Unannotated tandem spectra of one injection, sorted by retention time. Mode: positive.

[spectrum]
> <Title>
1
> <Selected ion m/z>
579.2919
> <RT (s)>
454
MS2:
301.1821 ... 9
327.1547 ... 9
353.1978 ... 12
409.2455 ... 15
477.2950 ... 10
479.2764 ... 46
480.2872 ... 15
511.3031 ... 100
512.3011 ... 23
514.3175 ... 9

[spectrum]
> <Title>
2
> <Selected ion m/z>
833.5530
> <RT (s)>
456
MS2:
345.2019 ... 86
345.2387 ... 100
346.2090 ... 19
346.2444 ... 27
348.2976 ... 4
349.1723 ... 4
479.2759 ... 10
511.3037 ... 19
512.3067 ... 10

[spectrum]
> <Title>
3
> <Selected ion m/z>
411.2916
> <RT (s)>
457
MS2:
155.0925 ... 10
193.0968 ... 10
195.1176 ... 20
209.1279 ... 12
235.1544 ... 10
249.1677 ... 10
253.1628 ... 15
379.2645 ... 22
380.2653 ... 18
411.2871 ... 100

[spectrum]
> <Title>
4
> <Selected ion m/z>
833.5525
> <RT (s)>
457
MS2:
345.2025 ... 59
345.2384 ... 100
346.2081 ... 15
346.2428 ... 23
347.2047 ... 6
347.2513 ... 4
479.2775 ... 7
511.2997 ... 19
512.3022 ... 10

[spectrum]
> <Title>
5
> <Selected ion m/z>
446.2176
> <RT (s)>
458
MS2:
226.9494 ... 7
272.0910 ... 5
282.0626 ... 5
286.0408 ... 5
299.2091 ... 5
305.1738 ... 5
345.2393 ... 5
443.3326 ... 12
444.3334 ... 6
446.2163 ... 100

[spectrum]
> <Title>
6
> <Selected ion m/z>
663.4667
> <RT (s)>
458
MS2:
196.1217 ... 9
288.1181 ... 10
313.1807 ... 11
317.2142 ... 11
317.2443 ... 9
345.2075 ... 13
361.1871 ... 9
369.2513 ... 13
385.2331 ... 14
663.4623 ... 100

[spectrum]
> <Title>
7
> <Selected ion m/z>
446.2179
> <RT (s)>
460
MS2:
175.1487 ... 3
281.1678 ... 4
289.2276 ... 3
307.3022 ... 4
357.1893 ... 3
361.2330 ... 3
407.4292 ... 3
411.3757 ... 3
443.3322 ... 6
446.2147 ... 100

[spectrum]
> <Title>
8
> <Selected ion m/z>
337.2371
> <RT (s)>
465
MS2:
110.0311 ... 11
121.0632 ... 18
149.0938 ... 24
194.1299 ... 15
222.1586 ... 21
251.1652 ... 11
263.1625 ... 100
264.1641 ... 16
319.2223 ... 23
337.2348 ... 90

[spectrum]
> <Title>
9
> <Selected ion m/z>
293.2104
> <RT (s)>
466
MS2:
143.0474 ... 10
160.1340 ... 3
200.0071 ... 2
226.9557 ... 2
249.1482 ... 2
249.1845 ... 2
263.0972 ... 2
291.1898 ... 4
291.2294 ... 3
293.2095 ... 100

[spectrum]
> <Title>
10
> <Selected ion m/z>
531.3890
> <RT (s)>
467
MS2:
162.9963 ... 7
216.9207 ... 7
243.9431 ... 8
249.1463 ... 9
307.1386 ... 7
319.1861 ... 8
382.2291 ... 9
458.1964 ... 7
475.2876 ... 7
531.3875 ... 100

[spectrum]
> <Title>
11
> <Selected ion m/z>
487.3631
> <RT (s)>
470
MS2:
97.0622 ... 9
171.0775 ... 10
283.1701 ... 10
309.1959 ... 11
387.2487 ... 16
401.1818 ... 11
468.3007 ... 10
485.3036 ... 11
485.3364 ... 12
487.3589 ... 100

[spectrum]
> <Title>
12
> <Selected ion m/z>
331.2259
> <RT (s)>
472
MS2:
129.0668 ... 6
161.1237 ... 5
169.0713 ... 6
173.1404 ... 6
190.1695 ... 6
218.8740 ... 6
257.2532 ... 7
267.2215 ... 5
329.2075 ... 13
331.2240 ... 100

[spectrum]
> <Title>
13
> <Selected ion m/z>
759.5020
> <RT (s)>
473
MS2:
279.2287 ... 7
303.2439 ... 8
319.2179 ... 13
322.1769 ... 8
326.2443 ... 8
385.2345 ... 9
391.2446 ... 100
392.2458 ... 27
413.2709 ... 8
460.3263 ... 8

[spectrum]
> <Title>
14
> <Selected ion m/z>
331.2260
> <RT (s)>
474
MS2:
159.1147 ... 3
199.1081 ... 4
215.1410 ... 3
231.1916 ... 3
265.1919 ... 3
267.0979 ... 3
329.1755 ... 3
329.2087 ... 12
329.2435 ... 5
331.2254 ... 100

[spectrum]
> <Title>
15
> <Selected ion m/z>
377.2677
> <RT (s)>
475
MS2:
163.1138 ... 3
189.1537 ... 3
305.2471 ... 5
315.2313 ... 5
333.2422 ... 38
334.2425 ... 14
351.2851 ... 6
351.3257 ... 3
361.2749 ... 4
377.2675 ... 100

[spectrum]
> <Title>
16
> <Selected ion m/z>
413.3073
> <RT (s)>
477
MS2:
135.1201 ... 5
155.0877 ... 5
159.0798 ... 5
227.1393 ... 5
297.2152 ... 5
347.1965 ... 8
379.3023 ... 8
381.2775 ... 6
411.2561 ... 8
413.3046 ... 100

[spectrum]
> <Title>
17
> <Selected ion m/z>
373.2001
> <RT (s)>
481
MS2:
107.9457 ... 3
205.0815 ... 4
252.1424 ... 3
371.1612 ... 3
371.2553 ... 76
373.1989 ... 100

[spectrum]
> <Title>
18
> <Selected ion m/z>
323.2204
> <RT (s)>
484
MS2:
128.0648 ... 7
148.0776 ... 8
208.9629 ... 7
237.1458 ... 7
247.1770 ... 7
257.2021 ... 6
275.1985 ... 6
281.1884 ... 10
302.1255 ... 8
323.2179 ... 100

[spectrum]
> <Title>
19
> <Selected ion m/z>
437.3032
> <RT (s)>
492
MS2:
61.9398 ... 8
146.0694 ... 10
193.1572 ... 17
227.0838 ... 11
350.2606 ... 9
369.3351 ... 8
371.2542 ... 12
434.2852 ... 10
435.2847 ... 22
437.3003 ... 100

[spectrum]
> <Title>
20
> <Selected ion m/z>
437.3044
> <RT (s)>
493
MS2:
193.1561 ... 15
275.1692 ... 10
313.0996 ... 8
339.2463 ... 9
363.2552 ... 9
371.2526 ... 22
372.2561 ... 10
419.2925 ... 9
434.2962 ... 8
437.3025 ... 100

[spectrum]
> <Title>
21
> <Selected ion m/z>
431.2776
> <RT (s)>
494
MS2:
226.9525 ... 11
235.1295 ... 8
347.2706 ... 6
363.2499 ... 13
365.2813 ... 6
383.2932 ... 7
385.2305 ... 27
429.2668 ... 7
429.3079 ... 9
431.2753 ... 100

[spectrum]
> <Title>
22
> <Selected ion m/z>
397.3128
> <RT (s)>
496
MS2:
97.0635 ... 8
105.0710 ... 10
109.0637 ... 17
145.1047 ... 16
243.2206 ... 5
288.7942 ... 5
321.2533 ... 16
339.2650 ... 14
361.2477 ... 6
397.3079 ... 100

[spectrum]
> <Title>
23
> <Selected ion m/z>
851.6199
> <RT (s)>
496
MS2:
371.2572 ... 6
406.2740 ... 8
419.2895 ... 8
433.2962 ... 6
434.2927 ... 6
437.3026 ... 100
438.3051 ... 39
439.3062 ... 8
455.3063 ... 18
851.6118 ... 15

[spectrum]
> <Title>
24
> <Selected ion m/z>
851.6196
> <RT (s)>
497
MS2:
226.9536 ... 11
296.2043 ... 9
308.2321 ... 9
349.2551 ... 10
437.3007 ... 100
438.2979 ... 35
439.3026 ... 11
441.3252 ... 10
455.3164 ... 36
851.6108 ... 20

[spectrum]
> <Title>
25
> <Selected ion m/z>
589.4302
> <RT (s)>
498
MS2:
102.9409 ... 4
164.1159 ... 4
307.2242 ... 100
308.2269 ... 20
567.2363 ... 4
587.3728 ... 5
589.4265 ... 41

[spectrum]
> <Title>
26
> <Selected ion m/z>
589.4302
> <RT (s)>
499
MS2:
307.2240 ... 100
308.2267 ... 24
309.2236 ... 5
589.4295 ... 30

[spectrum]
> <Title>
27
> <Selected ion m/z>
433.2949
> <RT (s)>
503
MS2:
172.2199 ... 6
178.0964 ... 5
209.0177 ... 5
226.9514 ... 6
347.2204 ... 9
415.2790 ... 16
416.2887 ... 8
430.2289 ... 4
431.2762 ... 10
433.2910 ... 100

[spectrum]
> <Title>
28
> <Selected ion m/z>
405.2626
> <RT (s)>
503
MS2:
223.1319 ... 7
277.2148 ... 8
307.2306 ... 11
321.2334 ... 11
322.2436 ... 9
335.2546 ... 7
347.7436 ... 8
381.7038 ... 11
403.2717 ... 8
405.2614 ... 100

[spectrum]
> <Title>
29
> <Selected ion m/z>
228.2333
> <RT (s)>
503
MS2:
113.9558 ... 6
125.0957 ... 7
128.0604 ... 7
141.0594 ... 7
145.9565 ... 14
175.0839 ... 7
184.8499 ... 7
212.2007 ... 11
225.9712 ... 8
228.2316 ... 100

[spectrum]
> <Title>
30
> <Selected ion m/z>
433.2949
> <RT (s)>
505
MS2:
107.9686 ... 5
226.9514 ... 8
251.1584 ... 3
347.2157 ... 10
367.2230 ... 3
376.2560 ... 2
415.2788 ... 10
416.2909 ... 6
431.2754 ... 9
433.2924 ... 100

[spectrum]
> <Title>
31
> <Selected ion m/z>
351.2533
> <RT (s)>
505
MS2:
137.0601 ... 10
142.0752 ... 11
207.0990 ... 100
207.1789 ... 10
219.1339 ... 18
309.2255 ... 11
319.2206 ... 10
333.2414 ... 12
349.2681 ... 29
351.2483 ... 21

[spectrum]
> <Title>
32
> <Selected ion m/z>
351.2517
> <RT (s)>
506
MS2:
207.0988 ... 100
208.1011 ... 12
333.2393 ... 12
349.2691 ... 11
351.2488 ... 13

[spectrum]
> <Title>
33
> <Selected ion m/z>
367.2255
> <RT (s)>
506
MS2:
119.9888 ... 12
137.0600 ... 11
158.1363 ... 10
177.0803 ... 12
211.1195 ... 10
217.1129 ... 11
219.1011 ... 36
220.1059 ... 14
249.1585 ... 14
367.2224 ... 100

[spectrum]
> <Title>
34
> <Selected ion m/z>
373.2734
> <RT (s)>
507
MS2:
135.1166 ... 4
157.1006 ... 4
227.1857 ... 4
251.1856 ... 4
307.2293 ... 4
309.2173 ... 4
355.2279 ... 4
355.2566 ... 6
371.2555 ... 33
373.2712 ... 100

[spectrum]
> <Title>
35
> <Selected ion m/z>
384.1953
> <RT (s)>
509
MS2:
121.1120 ... 2
175.0521 ... 2
179.0705 ... 6
185.1122 ... 2
217.1577 ... 2
272.0666 ... 13
273.0701 ... 4
307.2190 ... 4
318.6888 ... 2
384.1934 ... 100

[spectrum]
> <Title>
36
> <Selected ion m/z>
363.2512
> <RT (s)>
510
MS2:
105.0342 ... 12
178.0722 ... 13
204.0781 ... 29
226.9489 ... 11
232.0756 ... 100
233.0771 ... 14
250.0860 ... 64
251.0883 ... 23
361.2697 ... 12
363.2464 ... 12

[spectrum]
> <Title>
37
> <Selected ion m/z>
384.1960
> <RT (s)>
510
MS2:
246.0892 ... 2
259.1349 ... 2
259.1676 ... 2
272.0673 ... 13
290.0776 ... 2
299.1731 ... 3
329.2132 ... 2
343.1876 ... 3
365.1737 ... 2
384.1937 ... 100

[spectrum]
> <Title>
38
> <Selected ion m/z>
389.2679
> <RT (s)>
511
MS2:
203.0752 ... 8
211.0741 ... 8
218.1267 ... 8
255.9683 ... 8
259.1312 ... 8
259.1816 ... 9
360.2763 ... 9
387.2340 ... 12
387.3546 ... 9
389.2644 ... 100

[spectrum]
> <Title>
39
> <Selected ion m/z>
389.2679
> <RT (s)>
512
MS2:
100.0058 ... 5
179.0756 ... 4
197.9908 ... 5
219.0972 ... 9
220.1035 ... 5
301.1735 ... 5
322.1838 ... 4
349.2069 ... 4
387.2429 ... 8
389.2648 ... 100

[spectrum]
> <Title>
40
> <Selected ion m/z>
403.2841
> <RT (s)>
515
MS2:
172.1463 ... 2
217.1546 ... 2
307.2203 ... 2
361.2171 ... 2
365.2113 ... 3
366.2122 ... 2
383.2932 ... 3
401.2636 ... 12
401.3011 ... 5
403.2794 ... 100

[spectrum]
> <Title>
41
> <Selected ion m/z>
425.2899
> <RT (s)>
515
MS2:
203.1062 ... 6
225.1277 ... 6
247.1172 ... 6
250.1424 ... 6
280.0470 ... 7
301.1641 ... 7
345.2355 ... 6
399.8629 ... 7
423.2782 ... 9
425.2865 ... 100

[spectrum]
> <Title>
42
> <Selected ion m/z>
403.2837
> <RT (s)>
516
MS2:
123.1156 ... 2
171.1381 ... 3
258.1646 ... 3
288.9296 ... 3
299.1682 ... 4
307.2224 ... 3
384.2538 ... 3
400.2908 ... 5
401.2639 ... 8
403.2812 ... 100

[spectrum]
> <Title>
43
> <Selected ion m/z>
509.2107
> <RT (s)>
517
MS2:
150.0669 ... 16
214.9687 ... 30
215.9673 ... 18
216.9666 ... 16
363.0784 ... 15
375.2295 ... 14
431.1970 ... 24
465.2947 ... 18
507.2088 ... 100
509.2064 ... 91

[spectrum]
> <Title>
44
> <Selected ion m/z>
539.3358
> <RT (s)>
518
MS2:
227.1844 ... 3
304.9482 ... 3
451.2712 ... 4
479.2747 ... 25
480.2775 ... 9
481.2823 ... 7
515.3619 ... 4
536.2678 ... 3
537.3394 ... 5
539.3342 ... 100

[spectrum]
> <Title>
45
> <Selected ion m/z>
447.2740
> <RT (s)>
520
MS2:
126.8806 ... 6
188.0866 ... 9
267.1565 ... 35
268.1550 ... 9
303.2822 ... 7
345.2033 ... 66
346.2090 ... 11
365.2628 ... 8
445.2857 ... 12
447.2714 ... 100

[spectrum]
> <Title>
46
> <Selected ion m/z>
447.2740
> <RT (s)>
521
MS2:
203.1002 ... 4
226.9490 ... 7
267.1566 ... 45
268.1572 ... 10
345.2038 ... 32
346.2039 ... 10
365.2640 ... 9
366.2639 ... 6
445.2861 ... 5
447.2699 ... 100

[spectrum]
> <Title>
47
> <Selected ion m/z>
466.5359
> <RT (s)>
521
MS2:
121.0988 ... 7
251.1069 ... 7
257.0967 ... 7
263.1584 ... 15
331.0284 ... 7
331.1443 ... 8
358.3145 ... 9
365.2653 ... 19
464.2523 ... 7
466.5323 ... 100

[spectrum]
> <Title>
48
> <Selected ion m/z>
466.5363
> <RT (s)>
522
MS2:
187.1432 ... 6
223.1554 ... 4
275.1119 ... 4
283.1578 ... 4
303.1157 ... 4
319.2577 ... 4
365.2680 ... 23
366.2718 ... 5
431.2632 ... 6
466.5346 ... 100

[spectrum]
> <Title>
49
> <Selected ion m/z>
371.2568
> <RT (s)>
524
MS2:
129.0691 ... 3
169.1102 ... 3
221.1355 ... 3
327.2312 ... 5
334.6744 ... 2
335.2343 ... 4
336.2456 ... 3
369.2414 ... 22
369.2955 ... 5
371.2559 ... 100

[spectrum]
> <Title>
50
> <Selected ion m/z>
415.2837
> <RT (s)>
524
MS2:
109.1007 ... 7
133.1001 ... 8
163.0750 ... 7
367.2998 ... 8
385.3113 ... 7
399.2840 ... 6
413.1839 ... 13
413.2672 ... 16
413.3180 ... 12
415.2809 ... 100

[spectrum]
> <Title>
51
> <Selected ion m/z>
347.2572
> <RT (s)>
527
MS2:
133.1001 ... 1
165.1249 ... 1
195.2089 ... 1
205.1560 ... 1
231.1404 ... 1
257.2343 ... 1
303.2375 ... 2
345.2395 ... 14
345.2934 ... 1
347.2566 ... 100

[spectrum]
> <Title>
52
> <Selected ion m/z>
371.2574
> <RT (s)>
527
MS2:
103.0562 ... 8
105.0723 ... 8
116.0474 ... 6
171.1195 ... 7
201.1345 ... 8
258.1161 ... 7
301.0854 ... 7
367.2537 ... 7
369.2365 ... 12
371.2543 ... 100

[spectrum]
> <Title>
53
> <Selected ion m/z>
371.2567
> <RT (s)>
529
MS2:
121.1143 ... 6
181.1263 ... 6
215.0426 ... 8
225.1639 ... 6
243.9460 ... 6
264.1235 ... 5
311.2257 ... 6
334.2266 ... 6
369.2489 ... 12
371.2546 ... 100

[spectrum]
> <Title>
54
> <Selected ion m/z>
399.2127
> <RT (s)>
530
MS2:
138.0707 ... 2
171.1165 ... 2
196.1133 ... 2
245.0723 ... 2
259.1853 ... 2
273.1787 ... 2
365.2115 ... 2
397.2673 ... 3
397.3133 ... 5
399.2113 ... 100

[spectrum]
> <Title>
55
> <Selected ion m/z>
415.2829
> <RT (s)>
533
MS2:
167.0717 ... 13
246.1544 ... 17
286.1889 ... 54
327.1934 ... 29
347.2533 ... 11
385.3149 ... 9
397.2731 ... 12
413.2725 ... 19
413.3287 ... 11
415.2832 ... 100

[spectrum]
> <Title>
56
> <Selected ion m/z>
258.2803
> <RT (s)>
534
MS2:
113.0778 ... 7
137.0973 ... 8
175.1733 ... 7
187.1106 ... 7
189.1618 ... 10
207.1714 ... 7
213.1815 ... 7
228.0611 ... 7
256.2633 ... 10
258.2785 ... 100

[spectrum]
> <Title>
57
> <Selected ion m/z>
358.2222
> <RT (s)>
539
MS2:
131.0856 ... 8
152.0528 ... 11
164.0541 ... 11
178.0688 ... 12
220.1153 ... 8
258.1302 ... 17
288.9210 ... 8
326.1947 ... 24
327.1958 ... 15
358.2201 ... 100

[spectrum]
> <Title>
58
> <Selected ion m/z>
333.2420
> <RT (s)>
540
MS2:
109.0980 ... 4
120.0868 ... 4
159.1162 ... 4
167.1459 ... 4
248.8912 ... 4
265.0036 ... 4
289.2526 ... 8
328.6713 ... 4
331.2660 ... 5
333.2396 ... 100

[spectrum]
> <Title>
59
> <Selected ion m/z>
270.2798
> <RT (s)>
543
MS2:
114.8625 ... 7
123.1133 ... 6
127.1137 ... 6
130.1270 ... 7
151.1497 ... 7
179.1414 ... 8
185.1229 ... 6
189.1661 ... 7
223.1661 ... 10
270.2801 ... 100

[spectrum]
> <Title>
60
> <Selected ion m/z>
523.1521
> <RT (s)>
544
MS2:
243.1352 ... 12
287.1239 ... 10
301.1767 ... 58
302.1829 ... 12
309.0298 ... 10
319.1855 ... 18
361.1984 ... 12
477.2947 ... 7
521.1501 ... 86
523.1482 ... 100

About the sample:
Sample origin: Cyanobacteria
Instrument: maXis
Preparation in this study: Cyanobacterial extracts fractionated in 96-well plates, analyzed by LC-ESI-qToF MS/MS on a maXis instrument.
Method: LC-ESI-qToF MS/MS, maXis
Study: Cyanobacteria
Repository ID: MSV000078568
